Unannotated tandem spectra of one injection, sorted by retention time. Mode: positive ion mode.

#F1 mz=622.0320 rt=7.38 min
126.9971	8
134.9310	8
204.8808	8
232.8349	8
232.8929	12
282.9169	7
291.0111	8
291.9417	9
292.9403	8
311.9506	10
363.3155	9
371.9780	7
373.0357	13
379.3572	9
393.9734	25
404.7892	9
410.8629	8
438.2054	11
451.9024	15
460.8958	7
476.7615	7
490.0187	13
496.8441	9
497.0044	8
507.4012	9
520.7519	7
520.8605	7
521.7230	9
521.8657	9
522.9246	8
534.8813	7
558.0263	7
560.9492	8
571.8738	7
620.3204	12
622.0261	100

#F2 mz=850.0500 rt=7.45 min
82.9414	6
90.9773	5
151.1112	6
158.9637	5
173.9909	9
194.0018	5
221.1319	5
222.1243	8
228.9296	7
230.9194	5
234.1231	7
236.9590	6
262.9521	7
320.0030	4
362.0963	7
406.7986	7
411.9419	5
431.9380	6
474.7929	6
523.9521	7
540.8029	5
552.1962	7
554.8867	5
557.9060	5
597.9605	5
609.1572	5
655.9647	13
665.8248	5
675.9756	12
691.8819	5
740.8997	5
772.7734	5
807.8594	7
808.0026	100
809.0016	12
850.0625	27

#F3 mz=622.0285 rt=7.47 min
165.0071	8
167.9364	6
177.1366	7
184.9995	6
215.0501	6
246.9230	8
287.9550	9
290.9209	7
292.9759	7
297.1351	7
321.2350	6
332.9407	9
354.0752	8
393.9972	8
395.9629	6
399.9002	10
404.8030	10
413.9773	6
420.7463	11
434.9623	7
437.1582	7
437.2058	7
447.7551	7
496.9312	6
502.8506	6
516.8320	6
539.8967	10
541.0115	12
546.9781	14
550.7299	7
572.0217	9
596.1529	10
604.5557	8
619.3970	16
619.9935	6
622.0273	100

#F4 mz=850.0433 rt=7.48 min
134.0644	5
135.0030	9
179.0678	6
179.1777	7
247.9233	6
248.9168	6
267.9193	5
294.9420	10
319.9367	13
431.9278	6
437.1863	10
449.8175	6
451.9555	7
462.7917	7
471.8452	6
528.7196	6
571.0976	6
577.3204	6
636.4343	5
675.9786	19
679.6982	5
679.8049	7
686.8757	7
710.7031	5
737.7224	6
746.7090	7
753.6946	6
762.6984	6
780.4089	6
788.7327	10
788.8206	6
807.8962	9
808.0022	100
809.0057	16
820.2411	6
850.0392	31

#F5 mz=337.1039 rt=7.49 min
125.9897	5
135.0027	3
181.0519	5
201.0410	4
216.9095	4
216.9653	4
218.9004	4
252.9210	6
261.8994	4
270.8890	6
271.0454	7
279.8910	3
298.9730	4
324.0402	4
328.0414	6
331.1783	4
335.1303	7
335.2126	9
337.1043	100

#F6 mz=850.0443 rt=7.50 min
134.9941	8
161.0715	7
175.1533	10
187.0711	6
199.1043	6
236.8910	7
255.9719	6
258.9670	7
298.9189	6
303.9492	6
313.9414	11
318.9378	12
359.9359	6
363.0276	5
389.1317	7
411.9361	6
431.9542	12
437.1888	12
469.1817	5
474.9107	9
497.2888	6
512.8694	8
543.9509	9
547.7888	6
563.9668	6
635.9642	7
675.9865	12
695.1970	8
704.7519	6
794.7034	7
807.9169	12
807.9993	100
809.0209	19
810.0343	8
829.0916	7
850.0562	44

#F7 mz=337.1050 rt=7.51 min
132.9863	7
139.0255	7
141.0149	5
158.9255	5
158.9674	13
165.0309	7
179.1093	6
180.0250	8
207.9362	6
221.1171	5
222.0821	8
250.9386	5
269.2296	3
270.8633	5
277.8199	3
293.0307	4
302.9485	6
311.8894	6
334.0191	5
335.2161	14
337.1068	100

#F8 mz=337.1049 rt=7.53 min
112.0254	11
131.0172	7
153.0463	5
163.0222	8
170.9925	7
197.0154	8
216.9960	7
238.9485	9
250.9451	6
261.2635	7
294.9541	5
300.9065	6
301.9081	9
310.9051	6
311.7942	15
315.0270	15
330.9155	5
335.1920	5
335.2314	10
337.1037	100

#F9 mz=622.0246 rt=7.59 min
158.9686	7
206.9734	6
208.9226	6
267.9358	8
269.9385	10
310.0074	7
314.8826	6
322.2376	6
325.2526	5
326.8993	5
331.9507	6
334.9201	5
337.2330	5
338.9002	5
346.8545	5
365.9174	7
390.7733	5
393.1880	6
393.9694	5
411.9827	5
422.9125	6
426.9470	6
475.9954	5
489.0413	5
495.8271	5
520.7707	7
530.4477	7
534.8421	6
538.9605	6
540.0015	15
540.5015	5
558.9991	6
569.7955	6
578.3375	5
583.1295	5
622.0283	100

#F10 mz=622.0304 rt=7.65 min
107.9659	6
145.1727	11
184.9631	5
206.8532	5
243.9423	9
300.9933	4
311.9451	4
318.3759	5
319.1570	6
352.9443	7
366.9382	4
384.8005	5
393.9737	5
411.9030	7
411.9758	5
415.9648	5
434.8853	6
440.8735	5
455.9228	6
455.9751	5
469.7667	5
469.7970	5
475.9846	6
476.0163	6
500.9711	8
501.8704	5
504.7746	9
522.7321	5
548.4791	6
558.0251	8
558.8911	5
578.8498	7
585.9901	4
619.2171	5
619.4202	9
622.0286	100

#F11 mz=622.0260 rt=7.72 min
86.0933	9
158.9625	18
207.9443	10
221.9364	9
247.9518	15
269.9357	13
274.9302	8
290.9275	8
310.8945	8
324.9494	9
331.9176	7
337.1062	12
344.8942	10
351.9443	8
374.9435	7
375.3679	13
390.8786	8
395.9795	14
404.1711	8
414.9856	11
426.8080	9
442.8879	8
460.8179	10
461.0404	11
463.8807	17
475.9957	21
481.7819	8
495.0354	8
535.1769	14
540.0068	13
551.0332	14
559.8374	8
592.9882	10
619.3533	8
620.4147	8
622.0244	100

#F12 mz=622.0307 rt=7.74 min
127.0849	5
187.8797	7
206.9270	5
212.9182	6
214.0126	8
216.9372	6
263.9681	8
272.9204	5
287.9479	13
288.9351	7
289.9418	4
331.9678	5
342.8925	6
351.9605	5
400.8300	7
404.8426	6
408.9441	5
413.9797	4
414.9841	5
415.9535	4
415.9859	5
424.9986	5
448.8846	6
456.8451	4
471.9223	9
477.9796	6
485.1951	6
505.9651	4
512.0904	5
540.0095	5
557.2648	8
557.9694	4
558.0219	11
561.1400	5
576.8958	6
622.0327	100

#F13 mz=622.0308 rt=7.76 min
132.9587	9
168.9779	13
175.0345	10
204.9691	8
232.9187	7
252.8679	7
269.9363	9
323.9860	8
334.8456	7
338.1175	8
350.9026	7
352.3164	14
421.7142	13
428.9001	9
433.0478	10
445.9194	8
447.2347	10
455.9879	7
466.4149	9
469.9140	7
477.9978	11
478.9907	8
484.4350	12
498.9018	7
520.8066	7
539.8840	8
548.7867	8
561.7534	8
569.4322	7
572.7859	7
581.2065	7
592.9011	9
601.9018	10
612.9980	13
619.7596	7
622.0270	100

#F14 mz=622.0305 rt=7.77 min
125.9912	7
205.0080	6
218.8773	7
241.9475	7
252.9243	8
260.0980	6
269.9422	8
289.9472	10
306.2317	8
331.9586	9
332.9763	9
337.1179	11
349.9742	16
352.9431	6
380.7699	6
390.9335	7
393.9023	6
400.7986	7
406.8959	7
418.8551	12
438.1896	7
477.9736	7
485.5825	7
486.8633	10
494.0132	10
499.3704	10
518.8405	7
529.0378	6
536.7706	8
540.0143	6
561.1400	6
563.0878	7
573.0623	8
580.8494	7
585.8005	6
622.0297	100

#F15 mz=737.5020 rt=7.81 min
307.2646	4
317.2181	3
382.8901	3
400.1721	3
400.9303	4
402.7931	3
418.9004	2
439.1984	2
458.8823	3
471.8563	3
476.7350	3
478.8329	2
490.8839	2
502.8516	4
511.7930	3
542.8264	3
546.3652	3
556.7331	3
576.2321	3
604.6721	2
614.7888	2
616.8201	3
618.7905	2
624.6399	4
650.7455	5
662.3447	4
676.8910	2
678.9857	5
703.1805	4
716.5129	3
722.7865	2
730.8789	3
733.5569	2
734.6706	3
735.4547	3
737.5025	100

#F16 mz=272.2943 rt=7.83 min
117.9463	6
134.9978	6
155.9697	8
177.9901	5
195.0416	7
197.0369	7
210.9077	6
212.9605	5
213.1055	7
215.0193	7
222.0148	6
230.9948	24
242.0528	12
246.9744	8
253.2193	7
254.2849	9
263.0948	7
272.2957	100

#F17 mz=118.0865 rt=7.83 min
116.9690	11
117.9578	7
118.0865	100
118.1197	5

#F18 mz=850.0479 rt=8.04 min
175.9852	12
183.9500	7
221.9357	6
245.9383	6
254.0288	7
268.9297	6
272.1704	7
277.9620	6
294.9392	5
340.9348	7
349.0157	8
411.9604	5
431.9131	7
432.9597	6
450.7264	6
452.9567	5
485.0250	5
523.9502	8
525.1046	7
583.9609	6
594.8388	5
603.9905	6
626.7462	7
632.6145	8
655.9829	6
675.9810	10
763.8826	5
768.9002	5
772.7023	5
802.0270	5
807.9959	100
809.0026	21
813.9636	5
822.8090	8
825.9368	6
850.0422	33

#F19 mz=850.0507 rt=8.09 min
80.9453	5
128.9539	7
166.9209	6
172.0403	5
230.9308	5
230.9967	5
236.9649	8
245.9432	6
329.9383	5
357.0192	6
359.9512	13
379.0286	6
431.8368	5
482.8562	6
483.8451	6
494.8716	5
522.7338	5
563.9733	5
589.7480	6
607.7275	6
632.6703	8
675.9807	25
688.6835	7
694.0269	7
739.5139	6
788.2993	6
805.9800	5
806.9636	5
807.7360	6
807.9999	100
808.4880	6
808.9957	24
810.0524	5
828.8253	6
840.6707	6
850.0475	35

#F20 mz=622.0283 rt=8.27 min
80.9485	7
214.9220	4
232.9246	6
242.3006	9
244.1483	6
248.9152	5
256.1139	6
270.9203	6
274.9337	5
287.9322	5
290.9281	10
309.1619	5
313.9234	5
331.9890	7
352.9635	5
365.0548	6
393.9479	5
413.9740	10
446.7936	5
454.8110	5
455.7964	6
455.9977	7
477.0032	4
505.7580	7
516.7693	4
521.6808	4
528.8433	4
540.0057	11
546.8947	4
562.9054	5
578.8719	5
585.0641	7
600.8636	5
619.3306	9
619.3594	7
622.0297	100

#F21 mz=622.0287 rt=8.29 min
132.9608	6
144.0084	10
208.9274	7
208.9689	7
252.9273	6
253.0382	6
306.2446	6
313.8303	5
322.8639	7
324.9583	5
325.2618	6
331.9406	17
338.8298	6
364.8993	7
380.8174	5
404.9447	8
410.8474	6
426.7366	5
461.0805	6
462.8723	7
474.9608	5
486.8386	6
493.5767	26
502.9784	6
516.4263	6
533.7391	8
551.1319	7
558.0161	10
564.9072	7
586.7984	9
595.8507	5
602.0443	6
611.0415	6
619.3610	11
620.3665	9
622.0287	100

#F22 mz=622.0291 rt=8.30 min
90.9774	5
162.9227	6
164.9506	5
226.9843	7
228.9133	6
242.2854	8
245.9103	9
258.8234	11
258.9578	6
269.9400	7
291.2342	6
305.8543	6
315.9300	5
332.8281	5
364.3563	7
366.0842	6
384.7032	6
414.9601	5
415.9410	6
446.0497	5
450.8063	6
455.9875	5
466.9157	5
474.5137	6
489.0376	5
492.0718	5
497.9540	6
516.8242	6
518.8129	6
536.8387	5
546.8101	6
561.2249	5
573.3624	10
619.3576	28
620.3120	6
622.0342	100

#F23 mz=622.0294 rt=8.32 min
80.9475	5
168.1137	7
178.8886	5
221.0819	5
236.1299	8
243.8985	10
245.9367	5
252.9076	7
269.9415	6
285.9492	7
290.9377	5
305.0391	6
308.9429	7
309.9255	5
311.9538	4
320.8038	5
322.9540	6
331.9540	7
348.1034	5
382.7567	5
393.9659	6
418.8473	5
420.8261	5
464.8808	6
514.2822	5
515.3188	7
559.1299	6
559.7930	6
573.3625	8
579.9960	7
589.0601	5
617.2654	9
619.3656	48
620.3181	14
620.3737	24
622.0281	100

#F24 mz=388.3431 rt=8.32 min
129.0907	61
130.0934	7
193.0013	11
224.8935	11
250.8966	10
258.9093	12
267.8747	5
269.8622	7
286.0215	8
326.0288	8
341.2002	8
344.8382	7
345.1358	7
388.3439	100

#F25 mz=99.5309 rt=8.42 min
87.0051	100
96.0084	39
97.0116	45
97.5260	23

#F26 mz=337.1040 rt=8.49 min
133.0317	10
153.9955	9
158.9646	14
166.0586	15
182.8854	9
200.8582	7
222.0171	12
229.0306	14
235.1607	11
252.9438	10
266.9223	14
294.2330	10
319.2245	5
320.9073	10
330.9292	9
335.2204	21
337.1040	100

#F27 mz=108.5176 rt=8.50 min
86.5086	10
87.0031	8
98.0044	8
98.5125	100
99.5324	12
106.5130	7
108.5159	12

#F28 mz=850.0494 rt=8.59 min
118.9949	6
140.0670	6
143.0527	7
169.0623	10
281.9327	7
299.9214	6
354.8427	6
382.8712	7
400.1976	6
406.8792	7
420.8150	7
492.7755	5
493.1636	6
620.9490	6
650.6289	6
652.7251	8
655.9794	12
668.9301	8
674.0546	6
675.9643	9
684.7805	7
690.7242	7
703.8372	6
726.7958	7
735.0013	6
745.6129	5
790.0919	6
794.7937	6
807.7006	6
807.9199	9
808.0015	100
808.9474	6
809.0048	21
809.1840	9
844.6295	7
850.0499	47

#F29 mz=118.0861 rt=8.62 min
98.0224	5
118.0871	100

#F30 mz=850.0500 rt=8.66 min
175.9905	6
202.9762	5
212.9206	6
227.9262	10
228.9032	5
246.9175	6
248.9154	4
277.9464	5
310.7587	6
318.0798	7
319.2308	6
320.9169	6
333.1791	4
404.8718	4
407.1837	6
412.9900	4
523.9633	7
574.8675	5
576.8420	5
595.7296	5
623.0507	6
641.7267	6
675.9770	12
693.9995	4
696.9911	6
712.0412	6
734.8011	5
744.6756	7
771.6829	8
808.0019	100
809.0115	16
830.9457	10
836.4050	5
836.9602	6
846.9494	5
850.0412	27

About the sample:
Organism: Mus musculus
Acquired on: maXis
Treatment: saline, Streptococcus
Material: urine
Title: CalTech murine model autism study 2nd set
